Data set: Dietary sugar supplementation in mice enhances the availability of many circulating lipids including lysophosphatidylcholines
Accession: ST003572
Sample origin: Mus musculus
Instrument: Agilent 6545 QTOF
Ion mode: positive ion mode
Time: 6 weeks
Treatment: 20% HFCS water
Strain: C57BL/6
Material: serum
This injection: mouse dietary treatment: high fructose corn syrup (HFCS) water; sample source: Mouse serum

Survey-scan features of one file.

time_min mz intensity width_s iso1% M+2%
2.38 410.2 4.2e2 9 - -
2.39 725.0 8.4e2 15 - -
2.39 268.1 7.8e2 4 - -
2.39 463.2 4.0e2 5 - -
2.39 1452.7 3.6e2 7 - -
2.40 280.3 7.5e2 15 - -
2.40 425.1 3.4e2 5 - -
2.41 409.2 1.9e3 8 - -
2.43 617.5 7.1e2 10 - -
2.43 572.4 5.4e2 9 - -
2.43 370.2 4.8e2 8 - -
2.43 184.2 4.6e2 7 - -
2.44 320.3 1.7e3 8 36 -
2.44 437.3 3.5e2 6 - -
2.45 431.2 1.4e3 7 24 -
2.45 1496.6 3.8e2 92 - -
2.45 542.4 1.3e3 8 44 -
2.45 404.2 4.6e2 6 - -
2.45 291.2 4.2e2 3 - -
2.46 379.2 1.6e3 7 - -
2.47 616.5 1.9e3 8 - -
2.47 395.1 4.2e2 5 - -
2.47 371.3 3.9e2 4 - -
2.48 313.2 1.7e3 7 - -
2.48 444.3 4.2e2 3 - -
2.48 242.9 4.1e2 22 - -
2.49 238.1 8.3e2 7 - -
2.49 380.2 4.5e2 6 - -
2.50 331.1 1.2e3 8 - -
2.50 357.2 5.8e2 4 - -
2.50 369.2 1.3e3 8 - -
2.50 386.2 4.3e2 7 - -
2.50 269.2 4.1e2 7 - -
2.51 456.3 1.3e3 8 39 23
2.51 470.3 4.9e2 6 - -
2.52 394.3 3.6e2 7 - -
2.52 848.5 3.5e2 17 - -
2.53 393.8 7.0e2 10 - -
2.53 786.5 4.1e2 8 - -
2.54 251.1 8.2e2 7 - -
2.54 804.5 3.7e2 14 - -
2.55 297.2 1.1e3 15 30 -
2.55 374.9 1.9e3 291 - -
2.55 394.8 3.5e2 7 - -
2.56 371.3 7.6e2 7 - -
2.56 405.1 4.2e2 7 - -
2.57 279.2 7.4e2 16 - -
2.57 251.2 6.3e2 7 - -
2.57 410.2 3.9e2 5 - -
2.58 323.1 9.9e2 6 - -
2.58 186.2 7.5e2 7 - -
2.59 501.4 2.2e3 8 - -
2.59 445.6 4.8e2 6 - -
2.59 572.9 1.6e3 147 - -
2.59 568.3 5.1e2 9 - -
2.60 256.3 5.6e2 27 - -
2.61 295.2 1.1e3 10 - -
2.61 578.5 3.5e2 9 - -
2.64 231.2 5.9e2 5 - -
2.65 279.3 4.5e2 9 - -
2.66 291.3 5.1e2 7 - -
2.67 1298.7 6.0e2 94 - -
2.68 290.3 1.5e3 10 - -
2.68 414.3 7.6e2 10 - -
2.68 902.8 5.8e2 96 - -
2.69 382.3 6.1e2 9 - -
2.69 630.4 4.0e2 8 - -
2.71 447.2 4.8e2 4 - -
2.72 674.5 9.8e2 11 44 -
2.73 600.4 7.4e2 8 41 -
2.73 231.3 5.6e2 7 - -
2.73 242.9 3.9e2 11 - -
2.74 219.1 6.9e2 23 - -
2.74 534.3 4.1e2 7 - -
2.75 288.3 1.8e3 7 23 -
2.75 249.1 4.0e2 8 - -
2.76 470.3 2.3e3 7 27 -
2.76 1474.7 4.8e2 81 - -
2.76 568.3 3.6e2 4 - -
2.77 413.2 5.7e2 6 - -
2.78 313.1 1.0e3 7 - -
2.78 348.3 5.1e2 11 - -
2.79 386.2 8.0e2 8 - -
2.79 719.4 7.6e2 12 44 -
2.79 281.2 7.0e2 6 - -
2.79 742.0 5.9e2 9 - -
2.79 299.2 4.8e2 6 - -
2.79 410.2 6.4e2 8 - -
2.80 219.2 2.5e3 6 19 -
2.80 741.5 4.5e2 10 - -
2.81 280.2 2.4e3 7 - -
2.81 719.9 7.8e2 10 - -
2.81 424.3 3.6e2 5 - -
2.82 757.5 4.0e2 6 - -
2.83 251.1 1.3e3 6 - -
2.85 323.1 1.2e3 8 33 -
2.86 302.3 9.2e2 8 - -
2.86 714.0 5.1e2 6 - -
2.87 697.4 1.3e3 10 40 -
2.87 697.9 1.0e3 9 - -
2.87 735.5 4.9e2 10 - -
2.88 198.2 4.8e2 7 - -
2.88 258.3 3.6e2 4 - -
2.89 675.4 1.9e3 11 37 -
2.89 713.5 8.7e2 8 - -
2.89 632.9 4.4e2 11 - -
2.90 653.4 2.4e3 11 - -
2.90 675.9 1.7e3 6 - -
2.91 449.2 1.4e3 8 - -
2.91 691.5 8.6e2 9 - -
2.92 515.4 1.2e3 3 - -
2.92 606.3 5.1e2 9 - -
2.93 654.4 8.6e2 10 - -
2.93 692.0 7.2e2 8 - -
2.93 278.2 6.3e2 5 - -
2.93 653.9 2.0e3 9 - -
2.93 748.8 1.4e3 91 - -
2.93 588.9 4.9e2 3 - -
2.93 350.3 4.8e2 7 - -
2.93 283.2 4.8e2 6 - -
2.94 670.0 1.1e3 6 - -
2.95 669.5 1.2e3 8 34 -
2.95 522.2 9.4e2 8 - -
2.96 256.3 6.3e2 14 - -
2.96 1244.8 3.6e2 5 - -
2.97 592.3 7.6e2 9 - -
2.97 588.9 4.8e2 4 - -
2.97 412.9 4.0e2 8 - -
2.98 631.9 2.7e3 11 - -
2.98 647.9 9.5e2 11 - -
2.98 1114.7 4.3e2 11 - -
2.98 492.3 3.6e2 4 - -
2.98 515.4 2.7e3 4 - -
3.00 588.4 1.6e3 12 - -
3.00 647.4 1.3e3 9 39 -
3.00 556.8 3.9e2 9 - -
3.01 502.4 2.3e3 10 - -
3.01 1112.7 1.7e3 12 - -
3.01 1156.7 1.0e3 12 68 -
3.01 1200.7 6.0e2 12 81 -
3.01 567.3 5.4e2 6 - -
3.02 625.4 1.6e3 9 39 -
3.02 468.3 9.0e2 6 - -
3.03 732.5 6.0e2 14 58 -
3.03 534.8 4.3e2 12 - -
3.03 396.9 1.7e3 105 - -
3.03 566.3 1.5e3 8 - -
3.03 256.3 4.1e2 5 - -
3.03 405.2 4.1e2 5 - -
3.04 603.4 1.8e3 10 - -
3.04 566.4 1.8e3 12 - -
3.04 625.9 1.2e3 10 - -
3.04 503.4 7.1e2 11 - -
3.04 658.5 5.7e2 10 - -
3.04 285.2 4.0e2 7 - -
3.05 603.9 1.1e3 10 - -
3.05 1100.8 8.8e2 32 - -
3.05 535.3 4.6e2 11 - -
3.06 550.9 1.8e3 100 - -
3.06 1070.7 6.0e2 12 - -
3.07 581.9 1.4e3 11 - -
3.07 516.4 1.1e3 7 - -
3.07 293.3 4.2e2 6 - -
3.08 581.4 2.1e3 10 23 -
3.08 1113.7 1.2e3 10 - -
3.08 566.9 6.7e2 12 - -
3.08 184.1 6.7e2 19 - -
3.08 489.4 4.8e2 10 - -
3.09 1069.7 1.9e3 11 - -
3.09 277.2 6.0e2 23 - -
3.09 258.3 5.3e2 12 - -
3.10 264.2 1.1e3 4 29 -
3.10 704.9 5.0e2 122 - -
3.11 512.8 5.8e2 9 - -
3.11 500.8 4.6e2 11 - -
3.12 559.4 2.2e3 11 28 -
3.12 399.2 1.1e3 9 - -
3.12 219.2 4.2e2 4 - -
3.12 245.2 3.5e2 5 - -
3.13 334.2 1.3e3 5 - -
3.13 486.3 1.2e3 7 - -
3.13 537.9 1.5e3 11 - -
3.13 371.3 1.5e3 2 - -
3.13 515.9 1.3e3 11 - -
3.13 372.3 7.8e2 10 - -
3.14 559.9 1.6e3 10 - -
3.14 876.5 5.9e2 13 - -
3.14 528.4 3.5e2 4 - -
3.15 500.3 2.4e3 7 - -
3.15 522.3 1.7e3 10 - -
3.15 640.9 6.8e2 5 - -
3.15 920.6 4.7e2 11 - -
3.16 537.4 2.3e3 11 30 -
3.16 371.3 1.6e3 5 - -
3.16 982.6 1.6e3 10 26 -
3.16 726.8 1.2e3 94 - -
3.17 640.4 9.7e2 8 - -
3.17 268.3 7.8e2 8 - -
3.17 1012.7 7.0e2 11 48 -
3.17 490.8 6.7e2 12 - -
3.17 491.3 5.3e2 12 - -
3.17 513.3 4.7e2 10 - -
3.18 1056.7 4.6e2 9 - -
3.19 477.8 2.7e3 11 - -
3.19 515.4 2.6e3 11 - -
3.19 492.3 4.3e2 5 - -
3.20 468.8 7.1e2 11 - -
3.21 446.8 3.6e2 9 - -
3.22 748.8 1.1e3 3 - -
3.22 567.4 6.7e2 8 - -
3.22 437.4 4.8e2 9 - -
3.22 880.8 3.6e2 3 - -
3.23 493.9 1.4e3 11 - -
3.23 968.7 9.1e2 10 66 -
3.23 472.3 3.9e2 9 - -
3.23 493.4 2.4e3 11 - -
3.24 471.8 1.4e3 9 - -
3.24 478.3 8.3e2 11 - -
3.24 832.5 6.5e2 15 - -
3.24 788.5 4.0e2 12 - -
3.25 469.3 1.4e3 7 - -
3.25 748.8 1.2e3 41 - -
3.25 455.8 1.1e3 8 - -
3.25 530.4 3.8e2 5 - -
3.25 592.3 3.5e2 8 - -
3.26 455.3 2.2e3 11 18 -
3.26 968.8 4.6e2 13 - -
3.27 449.8 9.4e2 10 - -
3.27 163.1 5.1e2 8 - -
3.27 924.6 1.2e3 10 50 -
3.28 471.3 2.4e3 9 - -
3.28 880.6 1.9e3 9 - -
3.28 895.6 5.1e2 11 - -
3.29 433.3 5.3e2 9 - -
3.30 1122.7 7.2e2 115 - -
3.30 462.8 4.6e2 3 - -
3.31 881.6 9.2e2 9 29 -
3.31 440.9 4.1e2 15 - -
3.32 1276.7 5.4e2 129 - -
3.32 449.3 1.9e3 10 - -
3.32 206.2 8.2e2 5 - -
3.34 495.3 2.3e3 7 19 -
3.34 287.3 4.0e2 6 - -
3.35 396.9 1.4e3 3 - -
3.35 427.8 7.6e2 9 - -
3.35 851.5 5.3e2 9 - -
3.36 836.6 2.5e3 9 42 -
3.36 427.3 1.5e3 8 - -
3.36 258.3 5.9e2 12 - -
3.36 440.8 3.9e2 16 - -
3.37 286.3 1.4e3 9 - -
3.37 253.2 3.8e2 6 - -
3.38 405.3 6.2e2 11 - -
3.41 284.3 1.1e3 10 - -
3.46 535.3 6.6e2 6 - -
3.46 386.2 4.2e2 7 - -
3.46 300.3 4.2e2 5 - -
3.47 313.1 5.1e2 8 - -
3.47 590.3 4.2e2 5 - -
3.48 946.8 8.3e2 125 - -
3.48 456.3 6.6e2 7 - -
3.48 470.3 5.7e2 9 - -
3.50 1474.7 3.6e2 8 - -
3.51 924.8 9.3e2 31 - -
3.52 398.3 2.0e3 10 31 -
3.52 529.4 1.1e3 6 - -
3.52 792.8 4.4e2 22 - -
3.52 200.2 4.8e2 6 - -
3.52 968.8 4.6e2 15 - -
3.52 616.8 3.8e2 13 - -
3.55 496.3 2.2e3 9 - -
3.55 1320.7 3.8e2 12 - -
3.57 662.5 7.1e2 9 - -
3.57 283.2 4.6e2 7 - -
3.59 655.4 3.6e2 8 - -
3.61 661.5 2.5e3 9 - -
3.61 572.4 1.5e3 4 - -
3.61 301.2 4.0e2 9 - -
3.61 497.3 4.0e2 7 - -
3.61 288.2 3.8e2 3 - -
3.61 253.2 6.9e2 15 - -
3.61 530.4 6.8e2 11 - -
3.62 512.3 7.4e2 7 - -
3.65 502.4 1.6e3 9 30 -
3.65 296.3 9.2e2 10 - -
3.65 550.3 5.3e2 7 - -
3.66 566.3 5.3e2 7 - -
3.66 315.3 9.0e2 8 - -
3.66 284.3 5.9e2 10 - -
3.66 611.4 3.8e2 8 - -
3.68 617.5 2.6e3 5 - -
3.68 766.3 1.1e3 8 39 -
3.68 442.4 7.0e2 15 - -
3.69 1183.5 1.1e3 3 72 -
3.69 555.4 4.5e2 8 - -
3.69 578.4 4.4e2 8 - -
3.70 268.3 1.2e3 12 - -
3.70 567.3 4.7e2 8 - -
3.71 542.3 9.4e2 8 - -
3.72 620.4 5.3e2 7 - -
3.73 616.8 4.0e2 10 - -
3.74 502.4 1.3e3 4 - -
3.75 543.3 3.8e2 9 - -
3.76 793.1 3.9e2 10 - -
3.76 332.3 2.1e3 10 36 -
3.76 541.3 9.9e2 10 - -
3.76 574.4 6.5e2 9 - -
3.76 192.2 3.8e2 5 - -
3.77 792.8 3.8e2 12 - -
3.78 634.4 6.4e2 8 - -
3.79 540.3 2.6e3 9 - -
3.79 502.4 9.9e2 5 - -
3.79 362.3 5.2e2 13 - -
3.79 634.9 5.0e2 5 - -
3.80 792.1 8.1e2 11 - -
3.80 777.3 7.0e2 8 54 -
3.80 576.4 6.7e2 8 - -
3.80 511.4 5.6e2 9 - -
3.80 448.3 4.8e2 9 - -
3.80 1474.7 3.5e2 4 - -
3.81 814.1 9.1e2 9 49 -
3.81 764.3 8.0e2 12 - -
3.81 612.4 6.7e2 6 - -
3.81 614.2 1.9e3 12 43 -
3.81 497.3 5.4e2 7 - -
3.81 371.2 4.5e2 7 - -
3.83 763.3 1.5e3 13 - -
3.84 749.3 2.0e3 14 51 -
3.85 527.3 1.0e3 7 - -
3.85 871.4 3.6e2 3 - -
3.86 532.4 6.9e2 9 - -
3.86 175.1 5.8e2 9 - -
3.86 676.2 4.6e2 12 - -
3.87 1159.5 1.1e3 4 59 -
3.87 562.4 9.3e2 16 - -
3.87 612.9 4.6e2 15 - -
3.88 617.4 9.4e2 6 38 -
3.88 526.3 5.6e2 5 - -
3.88 554.3 5.2e2 8 - -
3.88 327.2 4.3e2 9 - -
3.88 258.3 4.1e2 7 - -
3.88 440.9 3.9e2 8 - -
3.89 742.3 1.3e3 7 38 -
3.89 590.4 8.1e2 10 - -
3.89 265.3 5.3e2 9 - -
3.89 764.3 4.2e2 3 - -
3.89 468.4 3.6e2 6 - -
3.90 590.9 6.7e2 12 - -
3.90 568.4 1.1e3 10 31 -
3.90 568.9 8.0e2 10 - -
3.90 486.4 5.9e2 8 - -
3.90 756.4 4.0e2 10 - -
3.91 467.4 1.0e3 9 - -
3.91 742.4 8.5e2 11 47 -
3.91 424.3 7.2e2 11 - -
3.91 968.8 3.9e2 20 - -
3.93 655.3 1.5e3 11 42 -
3.93 488.4 5.9e2 8 - -
3.94 283.2 5.8e2 10 - -
3.95 748.8 8.6e2 8 - -
3.95 445.3 4.1e2 4 - -
3.97 423.3 1.5e3 9 - -
3.98 482.3 1.1e3 8 34 -
3.99 546.9 9.3e2 10 - -
4.00 524.4 1.5e3 7 - -
4.00 239.1 4.8e2 10 - -
4.00 1135.5 4.0e2 5 - -
4.01 760.5 3.8e2 21 - -
4.02 718.3 1.5e3 8 - -
4.02 1039.7 5.1e2 3 - -
4.02 258.2 4.2e2 8 - -
4.03 558.3 4.4e2 5 - -
4.04 916.2 4.1e2 8 - -
4.05 719.3 5.6e2 9 - -
4.05 503.3 4.1e2 7 - -
4.05 1030.7 3.9e2 14 - -
4.05 466.4 6.2e2 8 - -
4.05 401.3 5.6e2 10 - -
4.05 848.5 3.8e2 7 - -
4.06 379.3 2.0e3 9 25 -
4.06 524.9 9.4e2 12 - -
4.06 258.3 7.6e2 9 - -
4.08 771.5 3.4e2 8 - -
4.10 372.3 4.7e2 6 - -
4.10 502.3 1.7e3 11 39 -
4.11 502.3 2.3e3 8 29 -
4.11 474.1 5.3e2 7 - -
4.11 750.0 4.0e2 6 - -
4.12 535.3 4.1e2 5 - -
4.12 464.2 3.9e2 7 - -
4.13 352.3 2.7e3 6 22 -
4.13 986.7 7.5e2 12 64 -
4.14 195.1 4.7e2 8 - -
4.15 447.2 1.2e3 6 - -
4.15 357.3 4.1e2 6 - -
4.15 1078.8 3.7e2 10 - -
4.15 480.3 1.6e3 9 - -
4.15 502.9 9.6e2 13 - -
4.15 548.3 8.1e2 7 - -
4.15 728.0 6.1e2 6 - -
